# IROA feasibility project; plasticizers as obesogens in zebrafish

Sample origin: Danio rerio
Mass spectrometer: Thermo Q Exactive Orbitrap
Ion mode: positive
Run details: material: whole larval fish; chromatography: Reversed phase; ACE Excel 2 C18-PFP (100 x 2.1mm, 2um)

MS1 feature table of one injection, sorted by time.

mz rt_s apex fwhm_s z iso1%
348.274 665 5.1e4 2 - -
343.114 665 4.8e4 3 - -
284.961 665 4.8e4 2 - -
385.183 665 1.5e5 3 1 24
293.171 665 8.8e4 5 - -
111.080 665 5.0e4 16 - -
286.958 665 4.3e4 2 - -
405.284 665 1.9e5 4 1 24
222.119 665 8.3e4 3 - -
387.274 665 6.3e4 4 1 28
192.138 666 1.5e5 2 1 16
195.174 666 3.0e5 2 1 17
235.166 666 2.3e5 2 1 17
177.164 666 1.6e5 2 1 17
343.187 666 5.0e4 2 - -
213.185 666 4.9e4 2 - -
89.507 667 1.4e5 3 - -
199.169 667 9.3e4 2 1 14
181.086 667 9.1e4 4 - -
616.460 667 6.1e4 5 - -
151.148 667 1.1e5 3 1 13
215.163 667 7.7e4 3 - -
102.008 667 6.6e4 2 - -
197.153 667 5.9e4 3 - -
169.159 668 8.0e4 3 1 19
237.145 668 7.2e4 3 - -
90.504 668 5.9e4 6 - -
271.190 668 5.0e4 6 - -
90.506 668 5.5e4 5 - -
253.081 669 8.5e4 2 1 12
209.092 669 4.6e4 2 - -
99.014 669 4.6e4 16 - -
311.146 669 1.4e5 3 1 15
181.041 670 2.2e5 3 2 22
160.527 670 8.6e4 3 2 23
224.063 670 7.5e4 3 - -
83.517 670 6.2e4 9 - -
225.059 670 4.5e4 3 - -
169.533 670 8.5e4 3 2 22
171.138 671 8.3e4 5 - -
318.130 671 2.7e5 2 1 16
178.035 671 1.0e5 2 - -
312.142 671 9.2e4 2 1 15
102.063 671 5.4e4 1 - -
160.034 671 5.1e4 2 - -
136.076 671 4.6e4 2 - -
116.034 671 4.0e4 2 - -
172.169 671 3.1e5 3 1 12
149.521 671 5.6e4 2 - -
179.070 671 5.5e4 2 - -
157.122 671 5.5e4 10 - -
271.190 671 5.3e4 3 - -
293.171 671 1.2e5 3 1 17
82.022 672 1.5e5 17 - -
369.189 672 9.8e4 2 1 20
88.023 672 1.6e5 4 - -
341.157 672 6.8e4 3 - -
102.061 673 8.7e4 13 - -
83.517 673 6.9e4 4 - -
73.532 673 6.5e4 6 - -
90.548 673 6.1e4 16 - -
183.138 673 4.0e4 13 - -
89.507 673 1.3e5 4 - -
301.200 673 4.5e4 4 - -
155.106 674 1.4e5 4 1 10
73.532 674 6.1e4 2 - -
215.163 676 3.3e5 3 1 14
237.145 676 3.3e5 3 1 15
197.153 676 1.6e5 3 1 15
89.507 676 1.2e5 1 - -
168.085 676 7.1e4 3 2 22
73.532 677 6.8e4 4 - -
83.517 677 6.1e4 8 - -
195.174 677 4.0e4 3 - -
89.507 678 1.2e5 1 - -
178.035 678 9.8e4 2 - -
312.142 678 6.5e4 2 - -
293.135 678 5.2e4 4 - -
149.521 678 4.3e4 2 - -
244.226 678 4.2e4 2 - -
90.505 678 5.5e4 7 - -
201.112 679 5.4e4 4 - -
89.507 679 1.2e5 1 - -
266.152 679 6.9e4 11 - -
268.187 680 5.9e4 12 - -
307.150 680 5.1e4 4 - -
166.097 681 2.1e5 111 - -
141.127 681 4.2e4 5 - -
102.062 681 7.4e4 1 - -
281.171 682 7.4e4 5 1 18
169.122 682 9.0e4 4 1 12
102.061 682 8.1e4 8 - -
356.279 682 5.1e4 3 1 24
111.522 683 6.8e4 83 - -
83.517 683 5.3e4 3 - -
82.022 683 1.5e5 3 - -
73.532 683 6.1e4 4 - -
90.550 683 4.3e4 3 - -
102.008 683 7.8e4 3 - -
102.006 684 7.7e4 3 - -
89.507 684 1.3e5 9 - -
205.179 684 9.5e4 2 - -
369.189 684 7.4e4 2 1 23
211.169 684 3.9e4 17 - -
215.163 684 7.1e4 2 - -
331.248 684 7.0e4 2 1 27
273.253 684 6.2e4 1 - -
163.094 684 4.9e4 2 - -
225.195 684 2.7e5 2 1 19
353.229 684 5.7e4 2 - -
363.121 684 4.0e4 4 - -
248.170 684 3.9e4 24 - -
392.288 684 3.8e4 25 - -
185.627 685 5.9e4 185 - -
132.540 685 4.7e4 2 - -
350.091 685 4.4e4 3 - -
881.315 685 4.3e4 1 - -
345.112 685 1.2e5 3 1 31
181.122 685 1.0e5 3 - -
186.054 685 9.5e4 3 - -
165.863 685 8.8e4 1 - -
84.057 685 6.2e4 5 - -
570.216 685 4.5e4 3 - -
591.198 685 4.4e4 2 - -
249.563 685 1.5e5 2 - -
142.525 685 1.0e5 3 - -
856.324 685 6.8e4 1 1 33
304.094 685 6.8e4 2 - -
156.030 685 5.8e4 2 - -
245.059 685 5.5e4 2 - -
311.195 685 5.0e4 2 - -
597.216 686 2.5e5 1 1 32
223.096 686 2.3e5 2 1 20
77.038 686 2.2e5 2 - -
123.033 686 2.0e5 3 - -
232.058 686 2.0e5 2 - -
141.044 686 1.8e5 3 - -
333.582 686 1.7e5 2 2 49
144.048 686 1.7e5 2 - -
361.613 686 1.4e5 1 2 43
834.347 686 1.3e5 2 1 56
148.076 686 1.3e5 2 - -
133.520 686 1.1e5 2 - -
151.533 686 9.7e4 2 - -
884.331 686 9.4e4 1 - -
156.070 686 8.5e4 2 - -
104.062 686 7.9e4 2 - -
135.558 686 7.2e4 2 - -
205.573 686 7.0e4 2 - -
862.345 686 6.4e4 2 - -
550.242 686 4.9e4 1 2 96
157.553 686 4.9e4 1 - -
172.045 686 3.9e4 3 - -
185.060 686 2.5e5 2 2 21
192.065 686 2.5e5 2 - -
107.049 686 2.3e5 2 - -
289.049 686 2.0e5 2 - -
91.054 686 1.9e5 2 - -
190.086 686 1.8e5 2 - -
569.218 686 1.5e5 2 - -
124.515 686 1.2e5 2 - -
389.645 686 1.1e5 1 2 41
330.076 686 9.4e4 2 - -
257.081 686 9.1e4 2 - -
79.054 686 8.8e4 2 - -
369.111 686 7.3e4 2 - -
98.096 686 6.4e4 2 - -
878.308 686 5.6e4 1 1 39
413.101 686 5.3e4 2 - -
469.163 686 4.9e4 1 - -
74.023 686 4.5e4 2 - -
165.883 686 4.3e4 2 - -
227.567 686 4.0e4 1 - -
121.078 686 7.6e4 2 - -
97.076 686 7.1e4 388 - -
144.563 686 2.1e5 3 - -
386.138 686 7.4e4 3 - -
873.354 686 4.5e4 1 - -
307.059 686 4.2e4 2 - -
614.245 686 2.1e5 2 1 38
636.223 686 6.5e4 2 - -
84.081 686 4.6e4 4 - -
592.261 686 4.1e4 2 - -
118.065 687 2.0e5 4 - -
204.566 687 7.4e4 2 - -
409.152 687 4.0e4 1 - -
226.559 687 2.5e5 2 2 21
248.555 687 2.3e5 2 - -
171.138 687 1.1e5 3 - -
334.221 687 4.8e4 1 - -
153.127 687 4.6e4 3 - -
608.224 687 4.4e4 2 - -
271.068 687 1.3e5 2 - -
317.195 687 1.1e5 2 - -
131.068 687 7.5e4 2 - -
203.081 687 1.1e5 2 - -
339.176 687 8.8e4 3 1 13
174.041 687 8.0e4 2 - -
299.185 687 6.1e4 3 - -
456.689 687 5.0e4 1 - -
